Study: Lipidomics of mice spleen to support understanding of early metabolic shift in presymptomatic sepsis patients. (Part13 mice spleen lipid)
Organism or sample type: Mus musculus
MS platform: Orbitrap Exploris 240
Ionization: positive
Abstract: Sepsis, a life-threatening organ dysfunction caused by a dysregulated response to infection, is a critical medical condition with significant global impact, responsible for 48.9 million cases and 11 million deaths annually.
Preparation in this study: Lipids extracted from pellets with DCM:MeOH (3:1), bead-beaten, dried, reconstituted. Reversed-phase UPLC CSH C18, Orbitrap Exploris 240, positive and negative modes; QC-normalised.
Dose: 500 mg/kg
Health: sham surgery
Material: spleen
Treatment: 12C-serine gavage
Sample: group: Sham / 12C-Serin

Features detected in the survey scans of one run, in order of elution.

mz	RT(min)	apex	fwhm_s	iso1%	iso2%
426.431	5.41	4.6e5	7	-	-
968.261	5.42	4.3e6	5	85	88
672.165	5.42	3.1e6	7	-	-
671.182	5.42	3.0e6	5	-	-
203.086	5.42	1.5e6	5	-	-
697.254	5.42	1.5e6	6	-	-
711.268	5.42	9.7e5	5	-	-
676.197	5.42	5.7e5	6	54	-
281.052	5.42	5.4e5	5	-	-
371.101	5.43	4.5e6	7	32	20
577.126	5.43	2.0e6	6	-	-
299.062	5.43	1.8e6	6	34	-
610.183	5.43	1.2e6	5	33	-
285.010	5.43	9.0e5	5	-	-
917.150	5.43	7.3e5	6	75	88
429.089	5.43	6.9e5	7	-	-
696.255	5.43	5.8e5	4	-	-
611.363	5.43	5.3e5	4	-	-
288.922	5.43	4.9e5	9	-	-
916.194	5.44	3.2e6	6	41	-
726.305	5.44	3.0e6	6	68	39
672.179	5.44	2.8e6	4	-	-
684.454	5.44	1.7e6	5	58	-
693.170	5.44	1.6e6	5	-	-
954.240	5.44	1.3e6	6	94	-
1000.266	5.44	1.2e6	6	80	72
933.126	5.44	1.1e6	5	93	101
447.118	5.44	7.8e5	10	-	-
834.293	5.44	6.9e5	6	-	-
239.095	5.44	4.2e5	5	-	-
820.281	5.44	4.1e5	10	-	-
705.525	5.44	3.9e5	15	-	-
674.166	5.46	1.0e6	5	-	-
744.260	5.47	1.3e6	46	72	61
667.177	5.47	4.0e5	3	-	-
449.360	5.49	3.9e5	4	35	-
723.143	5.49	3.7e5	8	-	-
427.378	5.50	8.5e5	5	-	-
837.621	5.52	4.0e5	6	-	-
876.560	5.53	2.7e6	6	50	15
972.164	5.53	1.5e6	6	-	-
973.165	5.53	1.5e6	6	89	54
834.527	5.53	5.0e5	8	52	-
881.515	5.53	4.2e5	6	62	-
599.503	5.53	4.1e5	6	45	-
754.538	5.54	2.2e6	7	47	13
741.195	5.54	1.2e6	7	67	56
1028.227	5.54	8.6e5	7	81	81
1000.195	5.54	6.8e5	6	81	87
859.533	5.54	6.2e5	6	57	17
804.227	5.55	5.4e6	6	74	61
767.135	5.55	4.3e6	6	72	57
745.154	5.55	2.9e6	6	-	-
746.154	5.55	2.3e6	6	-	-
788.197	5.55	7.8e5	5	-	-
727.143	5.55	7.7e5	5	63	58
789.197	5.55	6.8e5	4	-	-
731.246	5.55	5.5e5	20	-	-
1034.797	5.55	3.8e5	6	87	-
783.110	5.56	4.5e6	6	66	65
747.152	5.56	2.1e6	6	48	23
517.903	5.56	1.4e6	6	66	-
896.166	5.56	5.5e5	10	79	71
788.269	5.63	3.3e6	6	72	56
926.252	5.63	1.8e6	7	84	70
933.127	5.66	2.1e6	7	88	89
917.151	5.66	1.7e6	7	86	85
938.212	5.66	3.9e5	8	-	-
640.232	5.67	1.1e6	7	-	-
641.232	5.67	7.6e5	7	59	26
939.212	5.67	4.9e5	10	-	-
674.166	5.67	3.7e5	7	39	-
954.243	5.68	3.1e6	7	88	77
877.160	5.68	1.6e6	6	82	76
1000.268	5.68	6.1e5	7	91	91
885.549	5.68	4.1e5	8	46	-
902.575	5.70	2.0e6	8	53	14
698.499	5.70	1.6e6	5	44	18
726.531	5.70	5.7e5	6	54	-
429.089	5.70	4.3e5	7	39	32
830.569	5.72	4.9e6	10	-	-
754.563	5.72	2.5e6	5	45	12
832.576	5.73	8.4e5	10	22	-
784.513	5.74	2.0e6	6	45	13
762.507	5.74	4.6e5	6	55	-
818.239	5.74	3.7e5	5	-	-
714.214	5.75	3.8e6	6	64	48
687.120	5.75	8.8e5	5	-	-
728.231	5.75	8.2e5	8	61	-
203.086	5.75	5.7e5	14	-	-
812.524	5.75	5.2e5	5	49	-
986.216	5.75	4.3e5	7	94	-
819.242	5.75	3.8e5	5	-	-
730.538	5.76	3.9e6	8	52	13
831.573	5.76	2.8e6	11	-	-
802.163	5.76	1.9e6	5	73	44
857.129	5.76	1.4e6	6	78	72
878.249	5.76	1.3e6	5	76	62
832.294	5.76	1.0e6	5	-	-
841.153	5.76	7.3e5	6	-	-
864.231	5.77	4.7e6	5	77	64
801.161	5.77	2.2e6	5	-	-
822.147	5.77	9.4e5	6	67	68
842.151	5.77	6.3e5	5	84	-
669.156	5.78	1.2e6	10	68	59
988.214	5.78	4.0e5	6	58	-
910.219	5.81	1.1e6	9	88	-
700.197	5.81	5.6e5	7	-	-
707.112	5.81	5.2e5	9	-	-
708.112	5.81	3.9e5	8	-	-
877.160	5.83	1.7e6	6	73	64
954.244	5.84	3.9e6	7	87	80
933.127	5.84	2.9e6	7	84	79
917.150	5.84	2.1e6	6	88	88
850.252	5.84	8.6e5	7	58	61
939.210	5.84	6.6e5	6	-	-
938.210	5.84	5.8e5	7	-	-
701.196	5.85	3.8e5	7	-	-
788.269	5.86	2.0e6	7	65	53
641.232	5.86	4.8e5	7	-	-
355.070	5.87	2.2e6	7	30	16
689.561	5.87	7.9e5	8	55	-
653.229	5.87	3.9e5	5	-	-
445.120	5.88	3.8e6	6	40	27
647.144	5.88	1.8e6	5	57	40
668.263	5.88	1.6e6	5	50	-
519.139	5.88	8.5e5	7	54	28
627.162	5.88	6.7e5	5	-	-
810.528	5.88	6.7e5	12	64	-
429.089	5.88	6.0e5	6	-	-
820.281	5.88	4.8e5	21	-	-
225.043	5.88	4.6e5	6	-	-
631.172	5.88	4.3e5	6	-	-
856.586	5.89	7.1e5	7	-	-
742.196	5.89	6.4e5	7	-	-
878.573	5.89	4.6e5	7	46	-
832.294	5.90	9.0e5	5	68	58
819.282	5.91	5.3e5	22	-	-
517.902	5.92	3.8e5	7	93	-
760.512	5.95	6.9e5	7	43	14
804.226	5.97	3.0e6	5	60	50
783.110	5.97	2.8e6	6	69	65
818.242	5.97	2.3e6	6	79	52
746.153	5.97	1.4e6	6	73	33
767.135	5.97	1.3e6	5	70	59
745.154	5.98	1.7e6	5	-	-
926.251	5.98	9.3e5	8	72	75
670.242	5.99	5.0e6	7	62	46
577.126	5.99	1.2e6	6	54	32
698.274	6.00	9.6e5	6	62	47
1000.268	6.02	5.8e5	7	93	85
1000.195	6.02	5.0e5	6	89	74
972.164	6.03	1.6e6	7	91	84
1028.226	6.03	8.2e5	7	88	81
744.261	6.06	1.6e6	16	75	45
671.156	6.06	4.2e5	3	-	-
723.142	6.08	2.9e6	5	65	57
730.245	6.08	1.8e6	4	73	-
727.141	6.08	5.0e5	3	54	-
780.553	6.10	3.1e6	5	-	-
788.523	6.12	1.9e6	6	-	-
906.255	6.13	2.0e6	8	-	-
357.067	6.14	3.1e6	8	-	-
389.112	6.14	2.2e6	6	-	-
503.108	6.14	2.1e6	11	-	-
301.059	6.14	2.0e6	5	-	-
628.194	6.14	1.7e6	7	-	-
429.089	6.15	6.1e6	6	45	-
225.043	6.15	5.7e6	7	-	-
852.110	6.15	5.3e6	8	51	-
446.120	6.15	4.6e6	3	-	-
212.566	6.15	4.4e6	8	-	-
281.051	6.15	3.3e6	7	-	-
308.026	6.15	3.2e6	8	-	-
297.082	6.15	2.8e6	7	-	-
212.559	6.15	2.6e6	7	-	-
213.315	6.15	2.3e6	6	-	-
212.810	6.15	2.3e6	7	-	-
912.310	6.15	2.2e6	8	-	-
212.937	6.15	1.2e6	8	-	-
227.022	6.16	3.4e6	7	-	-
865.268	6.16	3.2e6	8	73	44
853.387	6.16	2.7e6	6	-	-
213.059	6.16	2.3e6	5	-	-
447.117	6.16	1.9e6	8	-	-
837.230	6.16	1.8e6	5	-	-
463.130	6.16	1.6e6	9	-	-
223.064	6.17	3.8e6	5	-	-
212.816	6.17	3.4e6	8	-	-
213.066	6.17	3.1e6	6	-	-
902.264	6.17	2.9e6	8	-	-
415.037	6.17	2.5e6	8	-	-
876.265	6.17	2.4e6	8	-	-
283.030	6.17	2.2e6	6	-	-
341.018	6.17	2.2e6	5	-	-
227.450	6.17	1.5e6	8	-	-
835.231	6.18	3.1e6	7	-	-
269.978	6.18	2.8e6	5	-	-
248.059	6.18	2.1e6	6	-	-
864.266	6.19	5.3e6	8	-	-
